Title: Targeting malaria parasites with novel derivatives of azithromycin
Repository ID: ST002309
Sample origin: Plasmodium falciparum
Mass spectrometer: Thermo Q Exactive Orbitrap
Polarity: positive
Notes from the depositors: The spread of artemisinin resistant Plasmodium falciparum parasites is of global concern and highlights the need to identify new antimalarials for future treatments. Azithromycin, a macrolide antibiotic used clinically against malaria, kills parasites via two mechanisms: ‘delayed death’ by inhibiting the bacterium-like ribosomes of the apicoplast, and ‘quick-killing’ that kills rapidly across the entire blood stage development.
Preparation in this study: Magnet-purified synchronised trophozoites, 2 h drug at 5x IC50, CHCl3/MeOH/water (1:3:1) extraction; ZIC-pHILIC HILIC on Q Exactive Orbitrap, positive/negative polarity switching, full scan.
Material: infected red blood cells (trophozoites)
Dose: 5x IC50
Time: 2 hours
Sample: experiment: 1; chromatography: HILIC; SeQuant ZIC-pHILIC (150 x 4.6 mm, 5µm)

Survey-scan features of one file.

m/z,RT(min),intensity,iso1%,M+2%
188.071,11.21,1.1e5,-,-
393.864,11.21,5.3e4,-,-
340.327,11.21,5.0e4,-,-
164.092,11.23,3.7e4,-,-
257.124,11.24,1.2e5,-,-
349.766,11.24,9.1e4,-,-
453.277,11.24,6.3e4,-,-
511.761,11.24,6.3e4,-,-
355.172,11.24,5.6e4,-,-
212.068,11.24,5.0e4,-,-
844.773,11.24,4.5e4,-,-
874.804,11.24,3.9e4,-,-
192.138,11.26,1.1e5,-,-
439.182,11.26,4.9e4,-,-
864.786,11.26,4.5e4,-,-
139.050,11.26,4.5e4,-,-
549.868,11.26,4.0e4,-,-
1137.742,11.26,3.5e4,-,-
227.152,11.28,5.4e4,-,-
706.338,11.28,5.1e4,-,-
236.181,11.28,3.9e4,-,-
146.081,11.28,3.7e4,-,-
123.055,11.28,3.0e4,-,-
241.155,11.28,3.0e4,-,-
212.015,11.28,2.8e4,-,-
968.775,11.29,1.9e5,-,-
517.865,11.29,5.2e4,-,-
381.904,11.29,4.7e4,-,-
155.054,11.29,4.7e4,-,-
187.094,11.31,8.7e4,-,-
703.498,11.31,6.1e4,-,-
748.328,11.31,5.4e4,-,-
187.080,11.31,5.1e4,-,-
206.101,11.31,4.9e4,-,-
363.244,11.31,4.8e4,-,-
166.975,11.32,8.4e4,-,-
177.127,11.32,7.5e4,-,-
832.812,11.32,4.5e4,-,-
275.914,11.32,4.2e4,-,-
187.090,11.34,1.0e5,-,-
146.980,11.34,6.0e4,-,-
398.197,11.34,5.0e4,-,-
1053.257,11.34,3.8e4,-,-
205.087,11.34,2.6e4,-,-
189.113,11.36,1.1e5,-,-
1021.755,11.36,9.0e4,-,-
717.330,11.36,4.5e4,-,-
284.135,11.36,3.5e4,-,-
187.125,11.37,1.1e5,-,-
453.409,11.37,6.2e4,-,-
187.085,11.37,5.0e4,-,-
1200.712,11.37,4.5e4,-,-
253.079,11.37,4.3e4,-,-
172.116,11.37,4.0e4,-,-
209.090,11.39,5.6e4,-,-
531.325,11.39,5.3e4,-,-
1231.710,11.39,3.6e4,-,-
212.033,11.40,1.1e5,-,-
285.241,11.40,5.0e4,-,-
342.265,11.40,4.7e4,-,-
1011.265,11.40,4.4e4,-,-
187.172,11.40,3.5e4,-,-
590.856,11.42,1.3e5,-,-
685.829,11.42,1.1e5,-,-
235.921,11.42,5.3e4,-,-
969.776,11.42,5.1e4,-,-
231.071,11.42,5.1e4,-,-
843.302,11.42,4.9e4,-,-
516.242,11.42,4.3e4,-,-
1242.703,11.43,4.4e4,-,-
1024.760,11.43,4.1e4,-,-
658.774,11.45,8.3e4,-,-
405.199,11.45,5.3e4,-,-
623.829,11.45,3.1e4,-,-
326.280,11.45,2.9e4,-,-
873.802,11.47,1.4e5,-,-
1136.742,11.47,1.2e5,-,-
1114.756,11.47,7.8e4,-,-
187.135,11.47,5.0e4,-,-
435.855,11.47,4.5e4,-,-
969.275,11.47,4.3e4,-,-
130.966,11.47,4.1e4,-,-
349.264,11.48,1.8e5,-,-
187.144,11.48,4.6e4,-,-
636.792,11.48,3.7e4,-,-
1052.759,11.50,1.7e5,-,-
570.847,11.50,1.6e5,-,-
413.859,11.50,1.4e5,-,-
334.161,11.50,7.1e4,-,-
927.284,11.50,5.5e4,-,-
515.224,11.51,8.4e4,-,-
258.116,11.51,5.5e4,-,-
256.059,11.53,1.1e5,-,-
236.073,11.53,1.1e5,-,-
212.078,11.53,1.0e5,-,-
453.292,11.53,5.7e4,-,-
843.303,11.53,5.6e4,-,-
832.311,11.53,4.8e4,-,-
183.065,11.53,4.5e4,-,-
738.623,11.53,4.1e4,-,-
340.203,11.53,3.8e4,-,-
304.248,11.53,3.8e4,-,-
250.161,11.53,3.5e4,-,-
173.080,11.53,3.4e4,-,-
284.135,11.53,3.1e4,-,-
916.296,11.53,3.0e4,-,-
695.850,11.53,2.8e4,-,-
312.217,11.53,2.6e4,-,-
215.094,11.55,5.1e4,-,-
475.873,11.55,4.4e4,-,-
1116.729,11.55,4.2e4,-,-
356.143,11.55,3.8e4,-,-
302.899,11.56,3.7e4,-,-
1032.089,11.56,3.3e4,-,-
251.164,11.58,4.3e4,-,-
696.819,11.58,4.3e4,-,-
1095.252,11.58,3.9e4,-,-
352.754,11.59,6.5e4,-,-
517.298,11.59,5.2e4,-,-
581.837,11.59,4.4e4,-,-
213.178,11.59,3.5e4,-,-
760.790,11.59,3.2e4,-,-
1063.749,11.61,7.8e4,-,-
413.790,11.61,5.4e4,-,-
453.408,11.61,5.2e4,-,-
927.785,11.61,5.0e4,-,-
844.771,11.61,4.1e4,-,-
633.850,11.61,3.8e4,-,-
365.206,11.61,3.4e4,-,-
906.775,11.63,7.7e4,-,-
173.042,11.63,6.1e4,-,-
790.320,11.63,4.7e4,-,-
759.320,11.63,4.2e4,-,-
212.176,11.63,4.0e4,-,-
617.179,11.63,4.0e4,-,-
854.294,11.63,3.5e4,-,-
957.785,11.64,1.3e5,-,-
227.138,11.64,4.6e4,-,-
748.329,11.64,3.7e4,-,-
1231.711,11.64,3.3e4,-,-
217.180,11.64,3.3e4,-,-
227.199,11.66,5.4e4,-,-
1125.747,11.66,4.2e4,-,-
1209.732,11.66,4.1e4,-,-
224.100,11.66,3.3e4,-,-
131.118,11.66,3.2e4,-,-
274.158,11.67,6.0e4,-,-
517.865,11.67,4.3e4,-,-
996.769,11.67,4.3e4,-,-
1273.703,11.67,3.9e4,-,-
261.144,11.69,3.5e4,-,-
270.145,11.69,3.4e4,-,-
686.328,11.69,3.1e4,-,-
212.017,11.69,3.0e4,-,-
969.776,11.69,3.0e4,-,-
698.790,11.69,2.9e4,-,-
205.086,11.69,2.7e4,-,-
178.123,11.71,1.1e5,-,-
780.801,11.71,4.8e4,-,-
1200.715,11.71,3.7e4,-,-
1262.714,11.72,6.2e4,-,-
150.027,11.72,4.9e4,-,-
340.315,11.72,3.9e4,-,-
614.809,11.72,3.7e4,-,-
1116.733,11.74,7.3e4,-,-
302.565,11.74,4.4e4,-,-
156.077,11.74,3.6e4,-,-
313.143,11.74,3.0e4,-,-
853.793,11.75,1.1e5,-,-
212.112,11.75,7.3e4,-,-
112.087,11.75,6.2e4,-,-
148.039,11.75,5.5e4,-,-
100.112,11.77,1.0e5,-,-
106.971,11.77,7.8e4,-,-
453.409,11.77,5.6e4,-,-
760.583,11.77,5.2e4,-,-
1025.098,11.77,3.6e4,-,-
969.275,11.77,3.5e4,-,-
999.776,11.79,1.3e5,-,-
1147.729,11.79,7.1e4,-,-
748.831,11.79,4.4e4,-,-
199.069,11.79,4.2e4,-,-
326.280,11.79,3.4e4,-,-
1220.722,11.80,9.3e4,-,-
979.765,11.80,7.7e4,-,-
559.856,11.80,6.3e4,-,-
1074.740,11.80,5.6e4,-,-
340.204,11.80,4.8e4,-,-
592.832,11.80,4.2e4,-,-
440.183,11.82,1.3e5,41,-
1242.703,11.82,5.5e4,-,-
874.303,11.82,4.3e4,-,-
362.085,11.82,3.5e4,-,-
100.039,11.83,4.0e4,-,-
623.828,11.83,3.9e4,-,-
948.103,11.83,3.4e4,-,-
895.783,11.85,1.1e5,-,-
177.087,11.85,9.0e4,-,-
1083.755,11.85,7.1e4,-,-
227.152,11.85,5.5e4,-,-
